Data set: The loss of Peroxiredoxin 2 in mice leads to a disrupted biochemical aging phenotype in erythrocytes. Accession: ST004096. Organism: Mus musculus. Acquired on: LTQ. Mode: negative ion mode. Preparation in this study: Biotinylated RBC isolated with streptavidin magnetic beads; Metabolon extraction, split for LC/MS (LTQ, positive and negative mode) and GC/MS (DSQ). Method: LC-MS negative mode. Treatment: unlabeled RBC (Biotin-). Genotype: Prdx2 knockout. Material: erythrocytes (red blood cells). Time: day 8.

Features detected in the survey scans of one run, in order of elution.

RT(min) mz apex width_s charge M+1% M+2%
4.63 386.1 1.0e3 11 - - -
4.63 301.0 1.0e3 7 - - -
4.63 472.6 1.0e3 3 - - -
4.63 512.4 1.6e3 4 - - -
4.63 608.1 1.3e3 4 - - -
4.63 342.3 1.3e3 4 - - -
4.63 859.8 1.2e3 3 1 47 -
4.63 594.1 1.1e3 14 - - -
4.64 187.2 5.6e3 4 - - -
4.64 632.2 2.7e3 4 - - -
4.64 274.9 1.9e3 10 1 31 -
4.64 321.3 1.8e3 3 - - -
4.64 247.0 1.4e3 5 - - -
4.64 268.5 1.4e3 4 - - -
4.64 429.0 1.4e3 5 - - -
4.64 331.8 1.4e3 3 - - -
4.64 489.6 1.2e3 4 - - -
4.64 493.9 1.1e3 11 - - -
4.65 482.4 1.8e3 5 - - -
4.65 419.4 1.5e3 7 - - -
4.65 435.2 1.4e3 3 - - -
4.65 327.4 1.2e3 4 - - -
4.65 405.5 1.1e3 3 - - -
4.65 389.2 1.0e3 4 - - -
4.65 556.6 1.0e3 4 - - -
4.66 376.9 6.2e3 5 1 33 -
4.66 329.0 5.6e3 2 - - -
4.66 231.1 2.8e3 23 - - -
4.66 478.2 2.3e3 4 - - -
4.66 250.2 2.0e3 8 - - -
4.66 858.9 2.0e3 3 - - -
4.66 246.1 2.0e3 3 - - -
4.66 154.1 1.8e3 17 - - -
4.66 481.7 1.4e3 6 - - -
4.66 524.8 1.3e3 13 - - -
4.66 675.2 1.3e3 4 - - -
4.66 338.8 1.3e3 6 - - -
4.66 613.0 1.3e3 6 - - -
4.66 454.5 1.2e3 10 - - -
4.66 543.0 1.1e3 2 - - -
4.66 298.3 1.1e3 5 - - -
4.66 617.3 1.1e3 1 - - -
4.66 609.2 1.0e3 9 - - -
4.66 377.1 6.3e3 4 1 32 -
4.66 315.4 2.3e3 6 - - -
4.66 308.7 2.0e3 4 - - -
4.66 499.5 1.7e3 9 - - -
4.66 663.7 1.5e3 2 - - -
4.66 388.6 1.4e3 4 - - -
4.66 543.9 1.3e3 4 - - -
4.66 559.8 1.2e3 8 - - -
4.66 234.1 1.2e3 11 - - -
4.66 622.5 1.2e3 3 - - -
4.66 616.2 1.0e3 10 - - -
4.66 324.5 1.0e3 5 - - -
4.67 266.4 6.3e3 3 - - -
4.67 298.9 2.5e3 4 - - -
4.67 373.7 2.0e3 4 - - -
4.67 399.0 1.5e3 5 - - -
4.67 566.9 1.5e3 3 - - -
4.67 565.8 1.2e3 3 - - -
4.67 350.8 1.2e3 5 - - -
4.67 669.6 1.1e3 7 - - -
4.67 615.8 1.0e3 4 1 60 -
4.68 265.3 3.6e3 4 - - -
4.68 433.0 1.6e3 5 - - -
4.68 398.6 1.6e3 8 - - -
4.68 415.6 1.5e3 3 - - -
4.68 650.7 1.1e3 8 - - -
4.69 400.2 1.4e3 4 - - -
4.69 410.7 1.3e3 5 - - -
4.69 353.3 1.1e3 3 - - -
4.69 604.5 1.1e3 9 - - -
4.69 288.9 7.0e3 2 - - -
4.69 333.4 1.9e3 4 - - -
4.69 406.9 1.5e3 6 - - -
4.69 540.1 1.3e3 8 - - -
4.69 354.8 1.1e3 5 - - -
4.69 538.0 1.1e3 9 - - -
4.69 602.7 1.1e3 4 - - -
4.69 574.4 1.0e3 4 - - -
4.70 334.6 7.2e3 29 1 20 -
4.70 378.7 1.7e3 5 - - -
4.70 438.4 1.6e3 6 - - -
4.70 544.6 1.5e3 8 - - -
4.70 462.5 1.4e3 4 - - -
4.70 381.3 1.3e3 2 - - -
4.70 426.1 1.2e3 3 - - -
4.70 367.1 1.1e3 4 - - -
4.70 236.2 1.1e3 8 - - -
4.70 648.0 1.1e3 5 - - -
4.70 584.4 1.0e3 4 - - -
4.70 533.5 1.0e3 4 - - -
4.71 394.8 1.9e3 3 - - -
4.71 468.8 1.5e3 4 - - -
4.71 591.3 1.4e3 5 - - -
4.71 501.8 1.3e3 3 - - -
4.71 359.0 1.2e3 3 - - -
4.71 442.9 1.2e3 2 - - -
4.71 338.2 1.1e3 7 - - -
4.71 714.5 1.0e3 2 - - -
4.71 577.8 1.0e3 5 - - -
4.72 524.1 1.2e4 2 1 29 -
4.72 504.4 2.2e3 4 - - -
4.72 325.0 2.0e3 5 - - -
4.72 286.3 1.6e3 6 - - -
4.72 506.2 1.2e3 5 - - -
4.72 623.6 1.1e3 7 - - -
4.72 436.6 3.5e3 2 - - -
4.72 192.1 2.5e3 3 - - -
4.72 326.0 1.1e3 6 - - -
4.72 552.7 1.0e3 5 - - -
4.72 373.9 1.0e3 4 - - -
4.72 522.2 1.0e3 4 - - -
4.73 502.6 1.6e3 7 - - -
4.73 368.0 1.3e3 3 - - -
4.73 461.9 1.2e3 4 - - -
4.73 518.4 1.1e3 4 - - -
4.73 446.3 1.1e3 3 - - -
4.73 393.8 1.1e3 11 - - -
4.73 630.1 1.0e3 7 - - -
4.74 356.6 4.6e3 16 - - -
4.74 286.7 2.9e3 15 - - -
4.74 396.6 2.7e3 5 1 34 -
4.74 392.5 2.3e3 5 - - -
4.74 414.5 1.5e3 7 - - -
4.74 468.3 1.5e3 2 - - -
4.74 345.6 1.3e3 4 - - -
4.74 506.9 1.2e3 5 - - -
4.74 432.7 1.2e3 8 - - -
4.74 384.4 1.1e3 3 - - -
4.74 431.6 1.0e3 7 - - -
4.75 264.4 2.2e3 8 - - -
4.75 226.2 1.6e3 2 - - -
4.75 259.0 1.4e3 7 - - -
4.75 595.5 1.3e3 2 - - -
4.75 499.9 1.2e3 4 - - -
4.75 457.0 1.1e3 4 - - -
4.75 437.7 1.1e3 5 - - -
4.75 555.5 1.1e3 3 - - -
4.75 288.1 1.0e3 7 - - -
4.75 542.2 2.7e3 7 - - -
4.75 363.6 1.5e3 2 - - -
4.75 476.1 1.5e3 3 - - -
4.75 582.0 1.2e3 5 - - -
4.75 451.0 1.1e3 5 - - -
4.75 622.3 1.0e3 2 - - -
4.76 592.0 4.2e3 5 1 37 -
4.76 417.4 2.2e3 8 - - -
4.76 356.1 1.5e3 4 - - -
4.76 387.9 1.2e3 4 - - -
4.76 524.8 1.1e3 4 - - -
4.76 512.6 1.1e3 5 - - -
4.77 418.4 6.0e3 8 - - -
4.77 484.5 2.0e3 8 - - -
4.77 272.5 1.8e3 4 - - -
4.77 532.2 1.4e3 3 - - -
4.77 433.6 1.3e3 10 - - -
4.77 605.4 1.2e3 4 - - -
4.77 586.3 1.2e3 4 - - -
4.77 406.6 1.0e3 14 - - -
4.78 266.4 4.9e3 2 - - -
4.78 265.3 2.2e3 2 - - -
4.78 502.2 2.0e3 5 - - -
4.78 156.4 1.8e3 9 - - -
4.78 648.6 1.5e3 2 - - -
4.78 335.7 1.2e3 2 - - -
4.78 434.6 1.2e3 4 - - -
4.78 488.6 1.1e3 4 - - -
4.78 577.8 1.0e3 3 - - -
4.78 329.0 3.0e3 3 - - -
4.78 252.1 2.8e3 3 - - -
4.78 398.8 1.9e3 10 - - -
4.78 367.6 1.6e3 2 - - -
4.78 476.7 1.5e3 5 - - -
4.78 480.3 1.5e3 7 - - -
4.78 310.2 1.5e3 5 - - -
4.78 498.6 1.3e3 16 - - -
4.78 562.4 1.3e3 2 - - -
4.78 438.1 1.2e3 2 - - -
4.78 461.3 1.0e3 12 - - -
4.78 708.1 1.0e3 3 - - -
4.78 560.2 1.0e3 5 - - -
4.79 370.6 2.7e3 8 - - -
4.79 170.3 2.6e3 5 - - -
4.79 226.2 1.9e3 7 - - -
4.79 474.8 1.8e3 13 - - -
4.79 462.1 1.6e3 3 - - -
4.79 455.5 1.6e3 4 - - -
4.79 501.5 1.3e3 6 - - -
4.79 582.5 1.3e3 5 - - -
4.79 413.2 1.1e3 10 - - -
4.79 624.4 1.0e3 5 - - -
4.80 296.3 1.5e3 5 - - -
4.80 447.8 1.4e3 7 - - -
4.80 453.0 1.2e3 6 - - -
4.80 509.2 1.1e3 5 - - -
4.81 228.2 3.2e3 14 - - -
4.81 178.2 2.3e3 17 - - -
4.81 309.0 1.9e3 7 - - -
